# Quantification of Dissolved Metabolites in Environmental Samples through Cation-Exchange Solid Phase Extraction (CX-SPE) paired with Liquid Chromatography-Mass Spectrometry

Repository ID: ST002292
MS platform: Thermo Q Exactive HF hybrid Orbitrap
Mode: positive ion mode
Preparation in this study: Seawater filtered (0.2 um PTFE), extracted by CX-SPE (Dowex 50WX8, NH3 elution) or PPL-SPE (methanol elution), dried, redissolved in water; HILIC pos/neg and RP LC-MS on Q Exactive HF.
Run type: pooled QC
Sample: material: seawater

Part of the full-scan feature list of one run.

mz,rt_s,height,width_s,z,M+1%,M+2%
223.064,2,1.0e6,5,-,-,-
101.096,2,8.3e5,6,-,-,-
91.055,2,8.2e5,6,-,-,-
83.086,2,3.6e5,5,-,-,-
297.082,2,2.9e5,6,-,-,-
101.060,2,2.6e5,6,-,-,-
224.063,2,1.4e5,4,-,-,-
119.086,2,1.3e5,6,-,-,-
105.070,2,1.3e5,5,-,-,-
61.029,3,2.3e6,5,-,-,-
73.065,3,1.0e6,5,-,-,-
71.050,3,4.9e5,6,-,-,-
87.045,3,4.8e5,8,-,-,-
75.045,3,4.2e5,5,-,-,-
136.022,3,1.7e5,7,-,-,-
115.076,3,1.2e5,6,-,-,-
214.089,4,4.3e8,5,1,11,5
158.027,4,5.8e7,5,1,7,4
141.000,4,1.6e7,5,1,6,5
77.039,4,6.9e6,5,1,7,-
95.050,4,2.0e6,6,-,-,-
219.047,4,1.8e6,5,1,14,-
228.069,4,1.2e6,4,-,-,-
159.027,4,3.6e5,4,-,-,-
230.085,4,3.5e5,4,-,-,-
213.858,4,1.8e5,4,-,-,-
227.293,4,1.6e5,6,-,-,-
142.000,4,1.3e5,4,-,-,-
98.072,5,7.6e6,3,-,-,-
231.116,5,7.2e6,3,1,10,-
60.045,5,6.6e6,3,1,6,-
81.045,5,4.2e6,3,-,-,-
99.056,5,4.2e6,3,-,-,-
74.061,5,3.7e6,4,1,3,-
212.074,5,3.4e6,5,1,11,-
93.022,5,1.8e6,25,1,3,11
71.061,5,1.4e6,4,-,-,-
76.040,5,8.9e5,4,-,-,-
102.092,5,8.7e5,25,1,8,-
72.045,5,7.4e5,4,-,-,-
